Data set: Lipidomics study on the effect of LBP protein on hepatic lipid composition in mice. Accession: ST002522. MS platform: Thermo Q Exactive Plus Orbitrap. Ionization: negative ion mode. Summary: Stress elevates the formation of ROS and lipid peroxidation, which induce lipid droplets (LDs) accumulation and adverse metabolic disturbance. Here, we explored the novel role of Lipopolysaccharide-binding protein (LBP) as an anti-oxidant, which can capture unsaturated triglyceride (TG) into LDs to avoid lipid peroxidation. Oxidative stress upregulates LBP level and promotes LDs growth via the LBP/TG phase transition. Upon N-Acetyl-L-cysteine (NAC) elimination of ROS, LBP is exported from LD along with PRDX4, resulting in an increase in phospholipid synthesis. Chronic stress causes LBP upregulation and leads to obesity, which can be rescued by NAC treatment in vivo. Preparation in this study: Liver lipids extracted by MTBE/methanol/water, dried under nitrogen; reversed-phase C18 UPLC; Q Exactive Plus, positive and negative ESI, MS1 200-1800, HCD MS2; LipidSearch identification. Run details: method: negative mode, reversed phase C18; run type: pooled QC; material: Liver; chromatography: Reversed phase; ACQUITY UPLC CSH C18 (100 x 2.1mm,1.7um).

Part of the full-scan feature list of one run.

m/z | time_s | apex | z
306.919 | 872 | 1.1e5 | -
333.135 | 872 | 8.6e4 | -
503.882 | 872 | 7.7e4 | -
722.667 | 874 | 1.1e5 | 1
294.950 | 875 | 9.1e4 | -
700.621 | 878 | 6.7e5 | -
822.629 | 878 | 5.4e5 | 1
776.639 | 878 | 4.2e5 | 1
747.662 | 878 | 1.0e5 | -
662.646 | 878 | 9.1e4 | -
713.642 | 879 | 1.1e6 | 1
810.629 | 879 | 5.2e5 | 1
764.639 | 879 | 5.0e5 | 1
1469.946 | 879 | 4.1e5 | 1
1419.934 | 879 | 2.1e5 | 1
735.663 | 879 | 1.6e5 | -
720.652 | 879 | 1.5e5 | 1
650.646 | 879 | 1.1e5 | -
857.675 | 879 | 8.3e4 | -
1445.949 | 881 | 1.1e6 | 1
666.642 | 881 | 4.2e5 | 1
1467.930 | 881 | 2.4e5 | 1
835.532 | 881 | 7.9e4 | -
682.592 | 881 | 7.3e4 | 1
730.649 | 882 | 1.0e5 | -
1535.920 | 882 | 8.4e4 | 1
740.678 | 884 | 2.6e5 | 1
1032.802 | 885 | 2.0e5 | 1
892.741 | 885 | 2.0e5 | 1
810.720 | 885 | 8.4e4 | 1
822.629 | 886 | 1.0e6 | 1
1517.947 | 886 | 4.1e5 | 1
662.645 | 886 | 1.5e5 | 1
747.479 | 886 | 1.3e5 | 2
747.662 | 886 | 1.3e5 | 1
1585.934 | 886 | 1.2e5 | 1
744.572 | 886 | 8.8e4 | 1
776.639 | 888 | 5.3e5 | 1
1620.403 | 888 | 1.2e5 | -
223.028 | 888 | 1.1e5 | -
